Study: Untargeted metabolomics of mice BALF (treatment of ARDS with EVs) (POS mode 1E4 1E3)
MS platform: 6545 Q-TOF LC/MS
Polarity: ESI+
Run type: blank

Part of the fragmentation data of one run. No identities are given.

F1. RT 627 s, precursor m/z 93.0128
53.038 2
57.020 1
60.949 3
62.981 6
62.988 4
64.985 3
68.979 4
69.983 4
75.002 19
84.960 13
93.013 100

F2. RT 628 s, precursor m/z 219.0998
57.068 19
84.959 100
114.987 45
133.102 21
140.983 38
142.982 41
149.106 30
154.979 14
168.993 44
169.019 16
186.974 14
187.022 13
190.901 16
200.961 18

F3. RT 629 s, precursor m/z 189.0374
83.007 100
84.959 99
85.024 69
88.968 21
112.987 33
113.000 25
114.919 77
117.067 65
128.960 24
129.053 44
140.966 59
144.929 35
152.901 67
156.973 21

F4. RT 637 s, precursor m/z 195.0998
84.959 100
116.976 8
128.962 7
130.910 8
130.962 6
143.935 6
144.965 7
147.020 22
148.912 10
148.955 9
153.932 7
160.939 6
176.953 4
177.031 16

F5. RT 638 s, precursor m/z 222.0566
84.959 66
88.985 34
92.950 41
110.024 26
114.027 70
144.912 92
157.961 95
157.983 54
160.976 41
172.958 90
175.911 100
186.973 46
194.906 27
203.989 87

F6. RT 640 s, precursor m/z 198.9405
82.964 18
84.960 100
88.951 10
93.072 13
124.938 19
132.957 13
134.941 25
135.020 15
138.971 9
150.961 36
151.002 16
166.950 20
180.918 12
180.975 11

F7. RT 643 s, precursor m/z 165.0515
56.942 58
68.983 45
86.954 59
88.914 18
88.968 100
100.931 64
101.011 24
102.971 18
103.013 57
117.030 82
132.903 26
146.935 24
146.961 27
147.039 21

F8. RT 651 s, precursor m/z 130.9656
84.960 100
112.985 4
130.965 48

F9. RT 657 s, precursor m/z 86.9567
55.000 5
69.984 19
70.000 3
84.963 4
85.005 13
86.958 100

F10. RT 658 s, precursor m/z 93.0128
57.018 1
60.973 2
62.990 9
64.933 6
66.047 11
67.984 10
68.980 9
75.002 35
75.033 1
84.959 12
93.012 100

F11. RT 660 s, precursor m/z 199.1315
58.959 15
84.960 100
116.932 15
119.084 14
120.954 19
121.955 11
134.942 11
136.986 14
138.965 14
141.089 14
154.951 11
168.997 12
181.013 11
199.130 16

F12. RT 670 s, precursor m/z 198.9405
77.040 12
84.960 100
105.012 7
124.941 25
125.096 17
134.993 10
136.984 17
137.038 25
138.965 11
150.963 7
154.952 8
166.955 7
168.996 13
181.010 8

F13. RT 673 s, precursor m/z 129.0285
52.941 6
55.004 16
56.943 39
68.982 14
68.997 23
72.935 8
76.996 16
79.014 19
80.972 8
83.010 20
84.958 25
97.005 100
100.933 20
114.862 3

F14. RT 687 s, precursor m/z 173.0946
69.032 56
70.979 25
81.070 13
84.962 26
85.965 30
95.085 68
96.937 34
99.047 41
122.951 100
124.963 87
128.949 21
129.056 44
154.977 95
173.091 21

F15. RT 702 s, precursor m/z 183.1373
56.962 17
84.957 18
95.083 35
118.961 27
120.936 20
123.080 84
133.025 44
136.932 89
136.976 47
138.911 100
150.914 15
150.943 63
150.996 22
183.137 19

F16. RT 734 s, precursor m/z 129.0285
84.958 5
96.936 3
97.004 8
98.008 2
98.963 4
100.932 26
100.971 1
109.026 8
129.031 100

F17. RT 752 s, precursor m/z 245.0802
84.960 67
100.937 100
111.014 31
113.059 75
113.112 4
167.023 15
182.961 57
196.934 52
196.964 10
201.910 76
201.975 4
207.046 62
226.905 39
227.046 10

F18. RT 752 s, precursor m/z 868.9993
593.465 6
611.761 6
698.649 6
713.808 3
721.175 5
765.046 6
783.689 6
793.348 3
828.212 6
833.281 4
864.208 6
865.180 6
867.452 6
869.000 100

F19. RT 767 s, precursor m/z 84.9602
56.963 30
84.960 100

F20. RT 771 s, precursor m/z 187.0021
71.048 4
138.980 17
154.976 9
155.006 6
155.021 3
156.967 10
156.988 9
158.954 4
168.960 9
168.994 11
169.117 6
170.043 3
173.103 3
187.003 100

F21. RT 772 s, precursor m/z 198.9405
98.976 8
124.968 15
124.989 1
125.094 9
154.951 17
166.955 25
169.001 7
169.167 2
180.971 10
181.100 3
198.939 100

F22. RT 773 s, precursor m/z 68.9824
68.984 100

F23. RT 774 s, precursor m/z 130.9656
84.960 100
86.976 5
105.962 6
113.028 5
128.946 5
130.966 42

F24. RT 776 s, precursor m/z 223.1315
84.960 97
140.969 34
149.020 87
158.965 17
160.969 24
170.931 27
172.938 49
172.955 45
175.019 73
178.956 15
190.942 62
204.962 14
207.039 12
223.135 100

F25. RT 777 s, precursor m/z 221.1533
84.959 78
90.975 66
114.989 58
156.961 100
166.078 7
171.961 24
182.992 63
183.033 5
188.919 29
189.941 34
189.973 4

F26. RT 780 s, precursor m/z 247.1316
57.033 24
68.981 23
84.960 100
140.916 52
160.926 17
170.928 48
177.935 21
183.918 13
200.930 39
201.858 16
213.093 12
214.919 25
231.044 13
247.134 12

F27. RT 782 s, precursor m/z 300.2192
58.065 100
137.056 20
139.073 19
169.049 36
180.138 27
195.028 60
202.954 16
217.951 44
228.893 30
231.953 66
236.968 56
247.966 30
249.908 38
264.925 62

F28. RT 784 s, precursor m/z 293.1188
60.080 37
68.995 35
84.959 22
153.048 18
163.877 33
188.965 20
197.130 36
200.949 19
226.943 27
232.912 22
249.121 100
257.150 21
257.953 49
261.147 28

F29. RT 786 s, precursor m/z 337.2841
88.977 8
147.121 8
158.149 10
164.874 9
180.138 100
185.912 7
201.060 11
215.887 6
254.868 15
257.923 12
263.055 6
291.058 28
300.918 7
305.172 12

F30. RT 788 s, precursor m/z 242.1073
70.065 13
70.979 8
84.960 100
125.054 5
156.100 12
174.022 13
180.895 17
182.961 17
189.127 10
197.894 18
210.123 9
225.015 16
231.038 5
242.104 13

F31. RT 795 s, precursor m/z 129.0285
56.941 16
56.965 13
68.981 29
72.935 7
76.998 14
79.013 18
83.010 20
84.960 8
85.017 21
94.990 5
97.004 100
100.932 18
109.023 6
118.923 9

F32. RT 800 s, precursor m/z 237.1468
84.960 57
126.943 31
159.942 33
163.037 33
164.892 17
181.034 20
186.972 17
186.999 29
190.945 29
192.942 100
204.984 48
218.938 42
218.974 25
237.146 94

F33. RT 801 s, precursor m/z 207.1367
56.966 58
70.978 75
83.915 100
88.978 24
93.001 63
98.985 37
103.059 20
116.943 71
126.956 88
130.998 70
132.942 44
156.969 31
170.907 64
207.133 70

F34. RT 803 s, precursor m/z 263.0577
84.959 98
122.087 36
129.002 40
135.115 19
156.889 100
180.972 20
184.976 31
186.896 27
188.863 44
198.939 38
212.948 73
215.220 51
216.995 19
228.032 26

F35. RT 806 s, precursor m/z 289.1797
84.962 44
90.977 23
166.166 14
183.050 13
190.884 9
194.945 13
196.945 15
197.082 20
200.876 14
211.079 10
212.918 23
252.915 10
253.926 20
289.178 100

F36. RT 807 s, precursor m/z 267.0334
71.048 39
81.069 42
84.956 68
137.132 55
167.859 91
179.141 57
188.970 100
190.939 36
190.961 40
203.004 82
203.039 92
220.997 58
234.993 64
238.112 38

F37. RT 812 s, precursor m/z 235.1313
84.959 48
117.069 45
145.101 100
149.930 72
157.105 44
161.060 44
165.968 32
179.933 68
185.958 49
188.940 45
198.970 48
202.949 50
216.937 53
235.134 39

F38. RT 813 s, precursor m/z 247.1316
84.960 100
110.975 15
127.004 23
140.916 68
142.987 28
170.927 56
174.951 21
182.964 24
183.069 14
183.960 18
189.023 26
196.989 16
215.087 15
247.133 27

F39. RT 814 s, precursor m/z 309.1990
58.064 14
133.031 14
170.944 15
190.009 12
212.987 15
231.007 14
247.015 43
250.950 26
251.096 10
263.043 46
277.019 13
280.921 15
291.126 12
309.204 100

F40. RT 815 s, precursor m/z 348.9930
133.100 75
139.017 83
202.129 59
207.136 32
257.023 41
262.889 35
263.008 57
272.981 73
289.109 49
296.172 52
317.164 56
331.184 62
331.211 100
348.992 64

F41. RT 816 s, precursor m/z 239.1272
59.049 100
84.043 22
84.962 49
95.085 24
98.974 29
105.035 62
160.938 34
163.075 69
163.096 33
188.937 29
192.969 28
198.911 22
206.880 20
207.015 20

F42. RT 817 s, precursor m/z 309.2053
58.062 12
88.978 9
218.886 13
244.923 17
247.012 27
248.012 10
252.922 9
263.003 10
263.042 38
263.149 14
277.200 12
291.183 13
292.032 17
309.205 100

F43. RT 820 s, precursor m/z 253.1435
79.053 26
80.993 32
84.961 100
133.102 62
146.934 33
162.952 75
174.957 89
181.049 47
188.937 34
190.940 45
208.955 34
214.956 21
216.936 68
232.954 32

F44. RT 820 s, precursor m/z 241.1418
57.031 37
79.052 39
97.066 30
105.032 67
127.023 28
134.910 31
147.081 92
158.975 22
161.933 78
172.958 26
190.943 23
207.032 100
223.168 30
241.143 52

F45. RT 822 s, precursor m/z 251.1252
71.080 3
163.111 9
174.996 3
186.989 2
201.146 3
204.985 32
205.055 9
205.113 6
218.915 10
218.976 9
219.019 4
219.078 9
234.969 11
251.124 100

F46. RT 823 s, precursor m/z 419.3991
206.959 11
255.065 17
282.907 11
314.250 20
315.142 13
326.987 15
333.835 19
337.187 12
355.104 15
355.175 16
355.922 11
371.107 24
403.204 13
419.401 100

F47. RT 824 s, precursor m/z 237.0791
84.961 35
101.097 38
119.896 61
121.097 32
128.003 55
159.042 41
163.040 31
172.943 74
175.007 33
186.974 69
190.944 41
205.055 100
218.938 68
237.079 96

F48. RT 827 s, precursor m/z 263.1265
58.959 70
73.063 43
83.084 62
84.958 68
174.049 53
194.906 39
198.939 38
209.995 77
212.882 73
215.222 38
221.005 47
227.037 45
245.898 100
263.128 93

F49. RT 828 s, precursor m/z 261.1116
102.091 18
109.098 20
139.965 18
173.058 12
191.142 11
196.907 20
196.995 10
200.938 9
208.932 17
210.928 14
222.918 16
242.914 9
246.056 25
261.110 100

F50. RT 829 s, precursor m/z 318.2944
102.094 3
106.087 2
114.073 3
132.082 2
207.085 1
210.865 1
256.264 28
256.995 2
267.991 3
274.282 2
275.275 3
282.260 14
300.289 3
318.299 100

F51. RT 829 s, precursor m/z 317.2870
191.000 3
211.058 7
234.142 4
282.215 4
284.940 6
284.981 5
285.096 4
285.134 2
285.162 2
285.934 3
298.896 2
299.158 4
299.223 3
317.287 100

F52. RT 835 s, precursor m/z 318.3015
55.054 26
95.084 29
114.074 27
149.062 23
199.906 44
246.911 43
256.262 88
256.996 48
271.876 34
273.014 29
274.280 24
282.259 100
287.008 66
300.168 47

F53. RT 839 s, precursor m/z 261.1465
57.068 49
80.947 22
104.992 49
145.103 25
158.996 32
164.944 38
183.074 41
191.146 37
200.936 23
210.933 71
217.054 52
224.911 25
243.048 28
261.147 100

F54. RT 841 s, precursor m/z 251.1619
56.966 64
84.958 100
112.992 64
116.988 45
143.068 43
160.016 35
170.940 35
173.094 68
187.947 28
202.987 56
207.951 43
215.006 85
215.940 48
233.017 33

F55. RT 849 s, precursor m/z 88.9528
57.071 21
72.935 5
77.040 1
86.951 6
88.953 100

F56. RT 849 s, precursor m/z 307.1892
140.071 15
145.010 14
149.131 12
160.989 10
205.019 8
232.017 9
244.977 11
249.185 26
251.017 7
261.040 17
263.165 14
274.946 8
288.910 7
307.188 100

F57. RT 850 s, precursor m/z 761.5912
71.051 4
86.098 3
184.074 100
185.077 12
761.589 11

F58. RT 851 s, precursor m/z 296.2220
223.127 6
244.011 6
251.076 6
263.854 8
263.948 11
264.079 18
264.945 10
264.999 7
265.073 7
272.877 10
277.987 12
279.087 11
279.218 9
296.221 100

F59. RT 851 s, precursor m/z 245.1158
57.071 80
71.049 48
81.055 37
83.083 85
91.052 45
96.087 71
153.001 39
161.059 70
183.009 35
183.144 29
192.980 29
197.028 100
224.913 36
245.119 60

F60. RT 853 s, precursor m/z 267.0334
95.085 23
99.080 22
109.104 100
155.031 34
157.102 24
186.923 34
203.182 26
205.921 23
209.068 30
220.898 22
220.997 23
221.192 31
231.212 23
235.024 24
